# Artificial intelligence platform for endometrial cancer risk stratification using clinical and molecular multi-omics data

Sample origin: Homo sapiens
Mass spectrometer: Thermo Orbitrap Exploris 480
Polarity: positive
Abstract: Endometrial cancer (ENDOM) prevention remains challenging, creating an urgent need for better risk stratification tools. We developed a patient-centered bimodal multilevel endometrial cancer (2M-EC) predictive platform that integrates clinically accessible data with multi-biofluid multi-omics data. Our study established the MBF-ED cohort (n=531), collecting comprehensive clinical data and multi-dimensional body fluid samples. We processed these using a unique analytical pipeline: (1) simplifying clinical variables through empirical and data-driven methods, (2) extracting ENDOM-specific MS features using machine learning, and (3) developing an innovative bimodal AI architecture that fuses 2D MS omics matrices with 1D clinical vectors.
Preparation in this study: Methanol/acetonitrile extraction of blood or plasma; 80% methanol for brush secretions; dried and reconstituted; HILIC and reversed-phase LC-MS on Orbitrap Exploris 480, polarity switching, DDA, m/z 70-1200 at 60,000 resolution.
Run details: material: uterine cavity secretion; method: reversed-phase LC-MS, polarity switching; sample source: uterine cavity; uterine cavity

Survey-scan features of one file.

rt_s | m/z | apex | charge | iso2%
595 | 132.138 | 1.8e8 | - | -
595 | 118.122 | 1.7e8 | - | -
595 | 372.293 | 6.3e7 | 1 | 5
596 | 103.131 | 1.9e7 | - | -
597 | 340.357 | 1.9e7 | 1 | -
600 | 74.060 | 4.7e7 | - | -
601 | 786.600 | 1.7e8 | 1 | 15
603 | 516.425 | 3.2e7 | 1 | 7
603 | 355.284 | 2.7e7 | 1 | 4
603 | 327.253 | 1.3e7 | 1 | -
605 | 407.385 | 5.4e7 | 1 | 3
605 | 74.060 | 4.2e7 | - | -
607 | 118.122 | 1.6e8 | - | -
610 | 88.112 | 6.7e7 | - | -
610 | 74.060 | 4.7e7 | - | -
610 | 812.615 | 2.5e7 | 1 | 16
613 | 74.060 | 4.4e7 | - | -
615 | 806.568 | 4.1e7 | 1 | 18
615 | 118.122 | 1.6e8 | - | -
618 | 780.553 | 3.5e7 | 1 | -
622 | 756.553 | 1.9e7 | 1 | -
622 | 544.457 | 1.8e7 | 1 | 7
622 | 355.284 | 1.3e7 | 1 | -
623 | 132.138 | 1.8e8 | - | -
623 | 74.060 | 4.7e7 | - | -
623 | 832.584 | 1.8e7 | 1 | -
625 | 806.568 | 1.4e8 | 1 | -
629 | 88.112 | 7.4e7 | - | -
630 | 701.559 | 1.8e7 | 1 | 13
631 | 74.060 | 4.1e7 | 1 | -
632 | 88.112 | 8.0e7 | - | -
635 | 808.584 | 8.4e7 | 1 | 15
636 | 86.097 | 4.4e7 | - | -
636 | 88.112 | 1.2e8 | - | -
636 | 72.081 | 1.5e7 | - | -
636 | 90.091 | 1.4e7 | - | -
638 | 782.569 | 2.5e8 | 1 | 14
639 | 118.122 | 2.6e8 | - | -
640 | 72.081 | 1.8e7 | - | -
640 | 102.128 | 6.0e8 | 1 | -
640 | 88.112 | 1.5e8 | 1 | -
640 | 142.159 | 1.4e7 | 1 | -
643 | 118.122 | 3.6e8 | 1 | -
643 | 158.154 | 4.2e7 | 1 | -
643 | 72.081 | 2.0e7 | 1 | -
643 | 90.091 | 1.8e7 | 1 | -
643 | 100.112 | 1.6e7 | 1 | 3
644 | 132.138 | 3.3e8 | 1 | -
644 | 86.097 | 5.9e7 | 1 | -
644 | 146.154 | 4.4e7 | 1 | -
644 | 76.076 | 2.0e7 | - | -
644 | 74.060 | 1.6e7 | - | -
644 | 263.270 | 1.4e7 | 1 | -
645 | 100.112 | 1.5e7 | 1 | 3
646 | 249.254 | 3.3e7 | 1 | -
646 | 235.238 | 2.9e7 | 1 | -
646 | 104.107 | 2.0e7 | 1 | -
649 | 628.499 | 4.6e7 | 1 | 8
649 | 672.525 | 4.6e7 | 1 | 8
649 | 584.473 | 4.0e7 | 1 | 8
649 | 760.578 | 4.0e7 | 1 | 12
649 | 540.446 | 3.2e7 | 1 | 7
649 | 804.603 | 2.3e7 | 1 | 13
649 | 496.420 | 2.0e7 | 1 | -
649 | 848.629 | 1.6e7 | 1 | 14
650 | 644.494 | 1.1e8 | 1 | 9
650 | 600.467 | 1.1e8 | 1 | 8
650 | 556.441 | 1.1e8 | 1 | 6
650 | 688.520 | 1.0e8 | 1 | 10
650 | 512.415 | 8.3e7 | 1 | 5
650 | 732.546 | 8.2e7 | 1 | 12
650 | 468.389 | 5.0e7 | 1 | 6
650 | 716.551 | 4.1e7 | 1 | 10
650 | 758.568 | 2.7e7 | 1 | -
650 | 473.344 | 2.4e7 | 1 | -
650 | 561.397 | 2.4e7 | 1 | 6
650 | 605.423 | 2.4e7 | 1 | 7
650 | 424.363 | 2.3e7 | 1 | -
650 | 517.371 | 2.3e7 | 1 | -
650 | 649.450 | 2.1e7 | 1 | 9
650 | 693.477 | 1.9e7 | 1 | 9
650 | 429.318 | 1.8e7 | 1 | -
650 | 363.310 | 1.6e7 | 1 | -
650 | 407.336 | 1.6e7 | 1 | -
650 | 737.503 | 1.5e7 | 1 | 7
650 | 776.572 | 6.0e7 | 1 | 12
650 | 820.598 | 3.8e7 | 1 | 12
650 | 864.624 | 1.9e7 | 1 | 12
660 | 140.002 | 3.3e7 | 1 | -
660 | 262.982 | 1.5e7 | 1 | 2
660 | 98.975 | 1.4e7 | - | -
660 | 158.012 | 1.3e7 | 1 | -
674 | 98.975 | 1.6e7 | - | -
689 | 98.975 | 1.8e7 | - | -
692 | 98.975 | 1.7e7 | - | -
699 | 98.975 | 1.8e7 | - | -
711 | 98.975 | 1.7e7 | - | -
